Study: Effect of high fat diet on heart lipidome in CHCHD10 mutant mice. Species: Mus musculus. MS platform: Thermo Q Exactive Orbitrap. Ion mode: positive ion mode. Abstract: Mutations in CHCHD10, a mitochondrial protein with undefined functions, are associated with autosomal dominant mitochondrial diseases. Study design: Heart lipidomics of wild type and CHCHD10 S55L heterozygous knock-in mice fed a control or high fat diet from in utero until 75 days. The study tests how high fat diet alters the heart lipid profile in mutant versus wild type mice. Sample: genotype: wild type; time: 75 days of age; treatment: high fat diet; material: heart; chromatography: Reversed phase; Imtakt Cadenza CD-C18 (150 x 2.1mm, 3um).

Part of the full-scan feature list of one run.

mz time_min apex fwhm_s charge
826.535 13.22 3.1e5 14 1
1175.702 13.26 4.4e5 12 1
1153.720 13.28 7.6e5 14 1
717.554 13.28 4.0e5 12 1
657.234 13.34 3.0e5 17 1
786.506 13.36 1.0e6 12 1
830.568 13.36 4.0e5 16 1
858.527 13.40 2.6e5 15 1
826.594 13.44 3.8e5 25 1
421.284 13.50 2.9e5 11 1
800.519 13.52 7.1e5 12 1
452.518 13.56 5.9e5 12 1
812.557 13.61 2.5e5 10 1
1179.735 13.61 2.4e5 11 1
780.551 13.63 4.8e6 13 1
802.534 13.63 4.3e5 13 1
876.549 13.65 2.5e6 13 1
884.540 13.65 9.7e5 17 1
608.464 13.65 8.9e5 13 1
961.527 13.65 4.8e5 13 1
892.524 13.67 5.0e5 12 1
826.534 13.73 1.4e6 29 1
642.628 13.73 4.4e5 12 1
842.507 13.73 2.9e5 18 1
900.558 13.75 2.0e6 12 1
905.513 13.75 1.4e6 12 1
788.542 13.75 8.5e5 12 1
599.502 13.75 7.5e5 12 1
883.531 13.75 7.2e5 12 -
793.498 13.75 6.3e5 12 1
927.495 13.75 5.2e5 12 1
815.479 13.75 2.6e5 12 -
623.502 13.77 1.4e6 12 1
836.520 13.79 1.4e6 11 1
880.583 13.81 3.2e6 12 1
697.524 13.81 6.2e5 12 1
858.501 13.81 3.6e5 11 1
675.542 13.83 4.5e6 12 1
678.506 13.83 1.1e6 13 1
926.574 13.89 5.7e5 13 1
649.518 13.89 3.3e5 13 1
1020.790 13.89 2.7e5 13 1
931.529 13.91 4.4e5 12 1
762.505 13.97 4.1e5 13 -
790.559 13.99 6.0e5 11 1
339.289 13.99 4.1e5 13 1
773.531 13.99 3.7e5 11 1
337.273 13.99 3.5e5 12 1
795.513 14.01 6.1e5 12 1
852.476 14.07 2.9e5 7 -
810.517 14.09 4.0e5 7 -
1105.692 14.09 2.5e5 4 -
808.511 14.11 3.1e6 13 -
826.592 14.11 5.4e5 33 -
851.248 14.11 5.3e5 7 1
776.518 14.13 7.7e5 7 1
739.514 14.13 5.1e5 7 -
723.538 14.15 3.2e6 11 1
920.538 14.15 2.8e6 15 1
939.531 14.15 1.4e6 16 -
830.501 14.17 5.4e6 14 -
809.514 14.17 1.8e6 13 -
914.520 14.17 1.1e6 13 1
954.505 14.17 9.1e5 8 -
950.524 14.17 7.0e5 12 -
728.522 14.17 6.5e5 13 -
434.761 14.17 6.4e5 19 -
875.609 14.17 5.0e5 17 -
982.508 14.17 2.6e5 6 -
853.052 14.19 4.1e6 10 1
841.554 14.19 1.2e6 8 2
988.526 14.21 5.7e5 15 -
701.589 14.21 3.1e5 7 -
910.506 14.23 1.3e6 15 1
849.542 14.23 1.3e6 8 2
986.676 14.23 1.2e6 10 -
892.030 14.23 7.3e5 7 -
834.526 14.25 4.0e6 13 1
938.529 14.25 3.9e6 16 -
953.502 14.25 1.5e6 16 -
705.552 14.25 1.2e6 13 -
832.656 14.25 1.1e6 10 -
830.719 14.25 9.0e5 9 -
857.513 14.25 8.7e5 6 -
874.604 14.25 8.4e5 17 -
989.536 14.25 7.8e5 15 -
985.674 14.27 9.6e5 16 -
932.494 14.27 5.2e5 14 -
888.622 14.30 1.2e6 21 1
856.508 14.30 9.0e5 13 -
972.500 14.30 4.2e5 5 -
976.761 14.32 5.7e5 8 1
389.345 14.32 2.6e5 5 -
736.490 14.34 7.4e5 12 1
897.485 14.36 9.3e5 12 1
774.565 14.36 3.9e5 11 1
822.566 14.36 3.3e5 8 -
971.484 14.36 2.6e5 6 -
859.530 14.38 4.5e6 12 1
802.534 14.38 2.1e6 18 1
903.494 14.38 1.4e6 11 1
623.502 14.38 4.6e5 11 1
795.513 14.38 2.5e5 11 -
818.508 14.40 5.2e5 15 1
989.475 14.40 2.5e5 6 -
919.467 14.40 2.5e5 7 -
817.496 14.42 3.4e5 9 -
834.498 14.44 5.9e5 8 1
850.475 14.44 2.9e5 8 1
812.520 14.46 4.7e6 12 1
1014.489 14.48 3.8e5 15 -
850.593 14.48 2.5e5 11 1
445.367 14.50 6.5e5 13 1
885.547 14.52 5.5e6 13 1
826.534 14.52 1.9e6 12 1
923.499 14.52 1.3e6 13 1
906.598 14.52 6.2e5 9 1
930.604 14.52 5.1e5 13 1
770.511 14.52 4.9e5 13 1
991.481 14.52 2.6e5 14 1
929.510 14.54 2.0e6 15 1
784.487 14.54 1.7e6 12 1
842.507 14.54 4.9e5 12 1
724.543 14.54 3.5e5 12 1
800.460 14.54 3.4e5 12 1
945.485 14.54 3.0e5 14 -
806.470 14.56 4.1e5 12 1
880.583 14.60 3.1e6 12 1
752.519 14.60 1.1e6 13 1
834.600 14.60 6.4e5 13 1
928.589 14.60 4.3e5 14 -
810.598 14.60 3.1e5 21 1
651.533 14.62 2.6e5 27 1
933.545 14.62 2.5e5 17 1
838.534 14.66 3.8e5 12 1
469.365 14.70 5.5e5 8 1
393.297 14.70 2.7e5 31 1
879.494 14.74 5.3e5 9 1
704.521 14.76 2.6e6 14 1
857.516 14.78 1.9e6 12 1
835.530 14.78 1.4e6 15 1
784.513 14.78 1.3e6 13 1
814.533 14.78 1.0e6 14 1
686.181 14.78 8.7e5 15 1
575.502 14.80 2.6e6 12 1
788.558 14.80 1.4e6 13 1
873.484 14.80 2.9e5 9 1
932.740 14.80 2.8e5 14 1
1015.484 14.82 3.2e5 15 -
832.510 14.84 7.7e5 11 1
817.559 14.84 7.2e5 9 2
422.761 14.84 4.5e5 11 -
894.542 14.84 4.0e5 13 1
949.506 14.84 2.7e5 11 -
829.052 14.85 2.1e6 9 1
850.603 14.85 7.4e5 16 1
837.542 14.85 5.5e5 8 -
888.509 14.85 4.6e5 12 -
965.539 14.85 4.3e5 12 -
958.504 14.85 3.0e5 11 -
688.179 14.85 2.9e5 15 -
810.526 14.87 2.6e6 11 1
896.535 14.87 1.8e6 11 1
372.319 14.87 1.0e6 582 -
890.522 14.87 6.6e5 13 1
961.674 14.87 6.0e5 13 1
926.527 14.87 4.8e5 12 1
809.682 14.87 4.1e5 8 -
964.523 14.87 3.6e5 6 -
825.539 14.87 3.5e5 13 2
842.593 14.87 2.8e5 7 -
913.527 14.89 4.7e6 14 1
864.618 14.89 1.1e6 16 1
886.507 14.89 6.1e5 13 -
905.508 14.89 5.7e5 13 1
948.503 14.89 4.5e5 12 -
863.511 14.89 3.6e5 41 -
878.572 14.91 4.6e6 14 1
601.518 14.91 4.4e6 13 1
883.529 14.91 2.9e6 13 1
912.520 14.91 2.8e5 16 -
931.505 14.91 2.6e5 13 -
861.545 14.93 1.9e6 13 1
898.543 14.93 2.6e5 7 -
899.500 14.95 4.4e5 14 -
1015.637 14.95 2.8e5 13 -
662.945 14.97 2.5e5 6 -
939.540 14.99 6.3e5 13 1
854.564 15.01 5.6e6 13 1
764.557 15.01 3.7e6 12 1
870.538 15.01 1.3e6 12 1
647.501 15.01 9.1e5 12 -
794.505 15.01 6.3e5 13 1
840.547 15.01 5.8e5 14 1
887.510 15.01 3.7e5 27 -
338.341 15.01 3.3e5 54 -
821.577 15.01 2.7e5 16 -
599.502 15.03 8.3e5 13 1
848.457 15.03 5.2e5 14 1
889.642 15.03 3.8e5 12 1
